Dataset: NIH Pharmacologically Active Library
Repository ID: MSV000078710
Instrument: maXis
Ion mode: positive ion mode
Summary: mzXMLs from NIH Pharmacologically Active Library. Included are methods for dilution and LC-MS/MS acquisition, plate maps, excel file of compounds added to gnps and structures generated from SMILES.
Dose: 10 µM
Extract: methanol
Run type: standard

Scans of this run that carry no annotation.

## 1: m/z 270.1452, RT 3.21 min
61.9547 10
120.1536 12
128.0618 13
129.0706 10
141.0706 42
142.0757 25
152.0616 16
155.0516 36
165.0707 35
166.0772 34
169.0658 52
170.0718 26
172.0861 11
178.0755 16
179.0873 33
181.0666 36
181.1022 37
182.0745 38
182.0942 16
182.1095 15
183.0446 79
183.0786 23
185.0972 16
185.1155 16
185.9973 11
190.0764 13
193.7946 12
194.0709 17
197.0564 14
198.0659 100
199.0677 18
209.0979 23
211.0757 16
213.0916 38
214.0908 22
226.1653 12

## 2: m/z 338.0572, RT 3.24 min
97.0490 4
102.0912 10
107.9528 9
109.0444 100
110.0490 7
128.8944 9
165.0205 10
171.9726 8
173.0837 9
194.0430 13
199.9834 8
206.8959 7
226.9714 9
228.1063 8
229.0126 10
231.0123 7
242.2925 5
252.1056 9
258.0083 8
262.1522 6
268.1219 11
304.0342 10
304.0585 4
305.0798 9
318.0585 20
320.0443 8
323.2104 13

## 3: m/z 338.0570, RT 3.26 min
60.0629 11
70.9950 13
72.8874 8
90.0714 13
101.9526 10
109.0454 100
110.0485 21
110.9388 6
123.1238 10
132.0820 23
136.0156 9
156.0737 12
165.0232 10
171.9727 18
188.1428 6
194.0457 11
196.0458 12
199.9893 11
200.0709 10
229.0216 18
231.0045 6
232.0706 6
285.8215 12
320.0517 6
338.0554 12

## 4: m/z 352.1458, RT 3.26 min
74.9960 28
105.0354 25
106.0341 32
106.0649 27
110.0726 28
123.1172 29
124.0398 23
149.0595 53
159.0414 100
171.1177 15
187.0711 26
187.8536 10
197.9734 35
201.0857 7
203.1088 24
230.1160 19
231.1203 32
264.9960 36
267.7311 23
267.8419 5
295.1466 25

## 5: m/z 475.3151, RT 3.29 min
107.0447 28
155.0011 43
202.1026 22
250.9058 17
266.9495 18
301.1809 29
309.0659 17
310.9091 34
312.8882 16
329.2386 20
355.8109 27
357.9128 18
363.8489 41
367.8386 25
370.7991 21
372.9216 15
375.8987 19
387.8702 18
394.8473 21
411.6733 16
416.8668 21
475.3208 100

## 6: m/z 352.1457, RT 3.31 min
68.9950 24
92.0216 16
99.8829 5
105.0327 51
109.0452 21
125.9398 16
127.0008 19
140.1384 21
149.0601 71
159.0405 100
160.0427 46
184.1290 29
187.0738 17
218.8588 24
220.8952 23
229.0629 6
230.1198 35
231.1175 26
243.0579 24
260.9094 17
261.7169 20
273.8782 14
298.9432 18

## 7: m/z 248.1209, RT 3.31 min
109.0461 25
119.8722 16
134.9403 9
139.0355 15
143.9456 12
159.0396 100
160.0469 18
180.1001 16
189.0580 14
191.0721 5
212.9048 10
217.0751 13

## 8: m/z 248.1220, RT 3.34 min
92.1210 9
98.0278 13
109.0444 32
109.1014 9
119.0956 12
130.9975 10
131.9034 15
159.0426 100
159.2096 4
160.0428 33
160.9851 5
163.1388 13
165.0638 16

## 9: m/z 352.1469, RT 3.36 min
105.0297 19
105.8844 11
109.0453 16
110.0953 15
123.1125 6
143.0897 18
145.0462 16
148.0532 13
149.0589 50
154.1894 13
159.0415 100
159.0941 5
160.0470 16
169.9996 13
178.0679 20
181.1541 22
184.0724 20
187.0773 19
188.0715 12
196.0315 15
202.1083 6
208.9161 12
226.8963 16
230.1149 35
237.1460 4
273.1904 17
317.9431 13

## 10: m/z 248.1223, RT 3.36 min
54.9076 11
106.9500 13
109.0453 16
110.0450 10
115.0578 8
123.1147 11
129.0186 11
129.0683 9
130.8927 8
133.8651 11
140.9927 11
146.8930 10
147.0363 12
154.8995 8
156.8951 16
158.9862 9
159.0411 100
159.8784 3
160.0470 7
163.0498 8
164.8823 12
175.0582 7
176.9356 14
179.0813 13
181.1300 16
189.0746 9
189.8252 5
190.0782 11
191.0887 8
202.0828 9
207.0732 11
208.0797 8
221.0551 11
229.0660 15

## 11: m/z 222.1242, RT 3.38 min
103.0527 47
117.0734 56
127.0502 30
128.9485 34
137.0083 40
150.1262 36
155.9914 45
157.8914 31
164.8491 41
164.9743 47
165.0689 59
176.0604 35
178.0812 100
189.0724 42
190.0831 38
202.0857 32
203.0914 87
204.1877 37
205.0992 41
206.0835 33

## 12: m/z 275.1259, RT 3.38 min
62.9346 22
89.9051 38
125.0191 32
126.1248 35
167.0717 100
167.9145 36
179.1612 4
180.0788 41
180.9185 32
181.0791 33
186.8997 47
191.0833 42
193.0887 24
194.0928 56
195.1046 21
195.9841 25
201.0341 36
206.0835 35
220.0797 26
227.0972 33
230.0729 88
231.0707 21
232.0704 33
234.9493 50
256.1635 28

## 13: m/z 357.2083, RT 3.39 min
46.0010 21
99.0493 19
114.0820 15
116.1063 30
121.1045 25
134.0955 24
140.1526 20
140.9833 22
143.0921 24
157.0796 21
184.1372 25
190.0780 36
191.0841 100
196.8852 22
198.9825 23
201.0712 18
202.1027 18
208.0885 18
216.1152 16
217.0606 25
217.1339 23
219.0815 86
229.0811 21
236.0836 14
239.1086 23
246.1492 23
247.9449 13
251.1034 86
251.7937 22
252.1117 17
254.8846 16
282.1464 22
286.1643 22
297.9497 15
323.2316 12
332.1379 21

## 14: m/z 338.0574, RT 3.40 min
48.9061 5
64.9800 5
78.0777 6
81.9408 5
105.0782 8
107.0777 4
109.0216 6
109.0456 100
110.0511 11
111.0497 5
133.0994 6
144.0843 5
147.0668 5
158.0591 8
166.0216 5
190.8716 4
194.0502 9
196.0399 5
198.9798 5
199.9950 4
200.9979 6
202.1028 5
207.0561 5
229.0177 11
231.0147 17
243.0210 6
247.0807 4
315.2270 4
318.0557 8
321.1061 5

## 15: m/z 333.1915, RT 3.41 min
88.9096 38
130.0647 45
132.0773 55
143.0725 56
143.0993 46
150.1409 45
158.0941 38
172.0874 37
175.0952 35
195.1087 41
200.0847 35
206.0778 38
220.1122 39
233.1175 34
236.1235 46
239.0964 34
244.1144 34
249.1178 37
255.1294 37
266.1309 43
269.1140 34
274.1414 46
274.1882 44
276.1437 58
277.1293 73
278.1474 42
282.1417 43
283.1556 35
291.1487 59
292.1529 64
294.1622 42
298.1732 41
304.1673 37
305.1874 36
312.1747 93
312.6745 100

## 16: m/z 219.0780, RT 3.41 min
91.9358 19
104.8812 12
104.9261 15
112.9941 19
128.0663 13
132.0498 21
138.0704 19
145.0775 14
146.0765 20
152.0566 11
155.0631 13
164.0630 11
165.0634 16
165.0843 12
174.9162 11
176.0658 18
179.9908 17
182.1038 11
188.9707 20
189.0697 100
189.9460 8
190.0755 45
190.1264 16
191.0830 42
192.0917 31
200.0650 19
201.0685 18
205.0961 13
206.0664 18
219.0789 11

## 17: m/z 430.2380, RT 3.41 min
99.0488 28
115.0365 43
123.1163 26
159.0668 60
202.9015 14
212.0028 28
216.1220 100
216.8627 7
217.1164 14
220.1093 17
232.9048 19
243.1420 28
249.0368 26
251.0921 16
299.1432 28
307.0331 26
310.0747 20
313.2195 8
320.0815 3
324.2452 20
345.8465 28
420.3081 16

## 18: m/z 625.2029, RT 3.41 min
59.9873 8
78.0197 8
146.0236 7
172.1344 8
179.9694 12
191.0909 27
192.0806 10
207.0905 8
217.0578 7
218.0971 7
219.0760 12
220.1079 21
240.0206 10
240.7736 8
249.0902 16
251.1046 19
252.1055 10
253.1368 7
253.2350 8
265.1082 9
278.1161 14
279.1174 8
280.1310 100
281.1407 24
281.1830 7
282.1492 30
283.1499 9
353.9028 11
362.0791 10
372.3725 8
424.8292 10
492.0752 8
513.1038 7
607.1913 8
621.1874 18
623.1811 10

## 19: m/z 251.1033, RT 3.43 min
52.9347 11
57.9773 12
65.9818 11
95.0632 10
104.0756 12
112.9391 13
124.9903 11
130.1629 11
154.0758 23
157.9365 17
158.0666 11
159.0464 11
160.0424 34
165.0677 50
166.0755 11
171.0550 12
175.0531 12
178.0760 12
179.0875 22
189.0708 55
190.0775 99
191.0846 100
192.0901 22
193.0861 10
198.9377 13
201.0657 13
202.0705 11
205.0716 14
207.0817 41
208.0827 13
219.0797 12
221.0552 31
229.0697 11
230.0734 11
237.0940 12
249.1311 13

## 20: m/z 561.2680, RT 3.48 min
119.1130 22
148.9555 17
150.0604 15
150.1750 19
179.0803 19
203.9603 21
206.0720 19
220.1121 17
221.1113 17
222.0700 34
222.0992 18
231.0736 18
234.0695 18
235.0297 15
235.0782 21
236.1236 16
237.0887 100
238.0922 42
248.1235 22
250.1061 18
254.0749 18
280.1315 21
282.1382 21
303.1222 18
310.0395 19
312.1670 15
321.9625 17
358.8511 16
374.8191 18
382.1256 16
398.8322 16
428.1831 15
440.1392 18
461.7568 15
516.2192 15
530.2268 19

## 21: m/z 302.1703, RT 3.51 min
105.0689 20
106.0894 24
107.0473 100
115.0557 30
133.0673 46
135.0746 23
135.1156 29
136.0874 19
138.0962 22
147.0720 23
147.1224 21
149.0840 27
150.0898 28
151.0814 30
168.0745 19
173.0889 19
178.1557 27
180.9106 19
190.1216 17
190.1436 28
216.9699 16
226.9234 24
233.9997 13
254.2877 9
254.3194 7
259.0836 19
266.1212 21
279.0877 24
284.1748 17

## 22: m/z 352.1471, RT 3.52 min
66.8902 8
70.9815 7
92.0981 9
105.0348 17
106.0360 9
109.0432 8
120.9315 8
123.1368 10
126.1254 8
128.9734 6
129.8383 7
133.9918 7
149.0591 22
149.0940 7
150.0653 10
153.0521 5
154.9491 12
159.0412 100
160.0434 14
161.0482 4
179.1186 9
186.9187 8
187.0742 27
196.9773 7
205.1330 7
230.1168 49
231.1170 14
232.9351 3
233.1629 4
242.7789 4
242.9774 13
273.2332 3
281.0127 6
284.9266 7

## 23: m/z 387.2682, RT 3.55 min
62.0911 31
98.9918 32
132.0017 29
132.0818 12
147.0523 17
157.9989 24
166.9589 19
169.0408 21
170.8909 27
172.2048 5
178.0944 16
178.1203 51
205.1312 100
206.1337 15
215.1295 20
231.1583 23
237.0387 27
242.9277 35
243.0363 20
249.9200 30
284.8358 24
288.8845 18
348.0744 21
385.2601 20

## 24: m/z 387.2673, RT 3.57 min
72.1010 9
140.1103 11
142.0132 12
145.9129 20
160.9246 6
167.1031 14
167.9094 14
168.8883 13
172.0691 13
178.1212 29
191.9648 20
205.0761 14
205.1296 100
205.1987 6
206.1329 28
206.2501 8
210.0887 16
210.1868 4
223.1224 13
229.0963 10
246.1305 18
267.2002 12
316.1606 7

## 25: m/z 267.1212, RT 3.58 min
102.0932 59
107.0592 46
125.0214 46
135.9817 5
138.9653 48
145.0727 52
160.8387 57
165.0664 58
171.0784 55
172.0587 35
176.9357 37
180.0816 57
182.0765 49
184.0874 100
197.0752 61
208.0655 41
222.0773 26
223.0988 29
226.0757 46
227.0973 49
237.0695 21
243.9403 33
267.1205 40

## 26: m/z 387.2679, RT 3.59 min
68.9339 16
108.0582 11
123.1258 16
149.0284 15
164.9130 16
168.9762 13
178.1202 35
179.1159 7
188.9734 14
193.9249 10
196.1319 18
199.7638 14
204.0370 6
205.1312 100
205.9292 5
206.1282 25
223.1344 17
229.1354 14
248.9362 13
264.8692 12
312.9095 15
314.9548 12
318.8950 14
328.9644 12
371.2594 13
377.0613 10

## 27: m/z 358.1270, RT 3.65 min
78.9419 10
106.8718 21
118.0640 5
119.0749 52
120.0848 19
134.0974 100
135.1023 59
136.1106 25
147.0041 5
155.9790 13
162.0881 12
175.0794 12
205.1246 10
220.1151 13
240.1316 12
241.1350 12
246.9399 9
287.1281 11
316.2561 12
327.2303 9
340.2285 7

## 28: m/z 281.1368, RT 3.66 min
125.1015 24
152.0615 27
168.0952 23
170.0647 30
182.0607 32
184.0779 26
187.0467 24
189.0679 47
190.0781 74
190.9128 23
191.0871 100
193.0590 25
193.0923 23
194.0591 51
195.0737 29
197.0586 23
198.0697 27
200.0650 25
202.0575 29
203.0636 27
204.0793 27
205.0602 47
205.1291 36
206.0721 24
207.0877 25
208.0569 53
211.0621 24
213.0765 28
218.0714 45
219.0694 25
221.1026 24
228.0732 25
250.0996 29
251.1001 26
262.0909 24
273.1116 23

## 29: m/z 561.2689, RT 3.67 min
144.0771 41
207.0734 54
241.1753 33
317.1913 35
321.0705 32
351.8913 28
379.1320 35
397.1331 28
406.1393 28
407.1202 27
407.1487 38
420.3327 35
421.1673 45
423.1489 31
424.9770 41
430.4144 42
434.1155 29
435.1368 59
440.1364 30
451.1512 31
452.1418 33
455.1744 31
455.5508 33
456.1458 29
467.1541 54
468.1303 67
468.1792 44
471.1323 30
484.1717 33
487.1911 28
488.1976 39
498.2448 28
499.1916 49
518.2241 28
530.2311 100
561.2733 51

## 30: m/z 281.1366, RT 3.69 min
109.1160 29
114.0948 29
129.9199 26
139.0449 29
164.9820 27
165.0741 26
173.1202 28
180.0922 29
182.0714 35
182.9804 27
184.0643 29
189.0663 26
190.0787 68
191.0872 100
196.0705 29
202.0744 25
203.0723 54
204.0756 33
204.2105 25
206.0520 28
207.0962 27
208.0626 27
211.1342 27
213.0822 25
218.0733 30
220.0514 32
220.0872 28
234.0833 43
250.0932 28

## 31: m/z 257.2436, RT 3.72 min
125.0147 36
129.0231 35
135.0468 22
159.9288 31
165.0638 29
167.0867 100
185.1189 22
210.1233 19
234.9565 33

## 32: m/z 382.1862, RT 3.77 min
95.0274 31
104.0125 26
109.9636 23
123.0244 100
124.0306 35
142.0391 9
142.1008 4
152.9338 25
165.0706 16
166.0737 36
173.0728 16
191.1023 18
203.0174 20
205.9089 15
218.1261 20
220.9335 17
224.2266 14
248.1295 13
276.7876 9
278.1834 20
309.0341 22

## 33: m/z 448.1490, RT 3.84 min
79.0463 30
87.8879 37
98.0890 40
108.0873 42
117.0584 26
125.0281 29
146.0583 42
148.0727 36
153.1853 36
164.0715 48
164.9234 25
165.0307 28
169.8260 23
171.9700 29
176.0680 100
177.0773 40
187.9993 69
189.9982 33
190.0202 24
194.0636 25
198.8872 32
207.0562 24
218.1158 50
228.0161 29
230.1067 30
235.9034 25
245.0514 34
274.0631 23
285.0930 92
287.0839 25
288.0864 29
293.2073 27
323.2247 26
325.0451 27
369.0043 24
375.1856 24

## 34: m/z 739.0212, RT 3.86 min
109.0453 31
133.0833 12
161.0861 11
176.1317 12
206.0462 11
208.0395 14
238.0786 10
265.1381 13
283.1353 10
294.2610 10
302.0844 100
303.0875 52
304.0822 46
305.0777 16
309.0694 7
340.0558 8
340.1145 9
382.1567 13
383.8706 12
390.8512 7
399.8424 10
399.9698 12
401.9644 7
418.0080 14
423.2059 11
424.9725 11
455.8989 9
499.7472 10
514.6962 9
530.7639 7
549.3434 13
580.7269 11
602.2524 7
626.8527 8
659.2943 14
736.9244 11

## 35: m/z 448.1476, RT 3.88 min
56.9137 26
71.9945 18
83.0362 21
98.0958 19
118.0661 26
123.8401 15
133.8881 19
137.8810 30
146.0586 36
146.8857 20
148.0710 34
150.9956 24
164.0734 46
165.0995 15
176.0714 16
177.0759 19
177.0944 23
187.9995 32
201.9959 25
208.0854 15
212.8584 12
218.1151 21
228.0177 22
230.0038 15
239.0654 23
243.0473 17
265.0149 20
285.0900 100
285.7502 22
286.0925 14
287.0868 59
288.0731 13
314.9441 16
400.8180 26
423.1280 14
429.2792 19

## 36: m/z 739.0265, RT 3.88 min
51.0091 8
63.0894 7
94.0856 8
109.0444 46
110.0485 11
111.1399 9
149.8678 7
167.0695 9
169.9866 8
193.0361 7
226.9501 10
229.0178 6
242.0722 8
245.7745 8
258.9071 7
288.9284 6
289.8154 7
302.0854 100
303.0886 27
303.9402 8
304.0815 35
304.1276 9
305.0821 8
338.0547 7
339.0764 6
340.0520 7
354.2246 6
387.1493 7
399.9838 7
401.9786 19
417.8956 6
417.9932 10
420.9936 9
484.7335 7
604.8634 7
739.0304 7

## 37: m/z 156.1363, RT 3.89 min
115.0833 51
115.9647 100

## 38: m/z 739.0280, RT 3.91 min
109.0446 56
110.0486 21
120.0641 13
186.9459 8
193.0451 13
223.0541 8
235.0602 12
259.1827 12
276.9502 13
283.9531 10
301.0532 12
301.9276 12
302.0851 100
303.0876 30
304.0802 49
305.0820 41
348.4088 13
361.0563 7
399.9836 12
401.9763 15
403.9643 19
406.1835 9
420.0179 9
429.0443 8
450.9402 7
453.7383 10
471.8018 10
482.0074 8
511.1352 8
530.3376 8
544.7627 8
547.7818 9
548.8024 9
561.7847 8
609.7932 9
615.0886 12

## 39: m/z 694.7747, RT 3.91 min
148.0605 20
149.0405 16
180.0548 18
186.9813 13
187.0520 19
191.0502 14
192.0474 15
220.0531 17
233.0559 38
234.0726 16
254.0496 16
255.0402 16
261.0896 19
267.1285 15
281.0360 14
282.0379 15
295.0478 59
297.0399 14
300.9945 19
338.8969 14
339.9310 32
341.2460 16
343.9669 18
360.9576 38
367.1748 16
380.9787 14
422.8293 15
422.9591 100
423.9607 24
424.9528 29
425.9619 14
473.8576 14
481.7889 19
513.7665 17
517.8076 14
521.9100 14

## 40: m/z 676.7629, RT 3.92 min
127.0278 9
128.9507 12
153.1457 17
160.0596 15
191.0487 12
215.0361 11
219.0778 12
225.2174 11
226.8962 9
233.0575 100
234.0609 15
253.2411 9
254.0431 48
256.0457 11
261.1003 17
272.9470 11
281.0360 10
295.0472 29
296.0524 18
297.0399 19
314.9597 10
318.9660 13
319.9442 10
342.9532 12
355.2144 14
360.9570 10
382.9535 10
418.9543 10
422.9567 56
423.9644 25
424.0089 11
424.9546 16
431.8275 11
433.0112 10
449.7027 10
487.1687 11
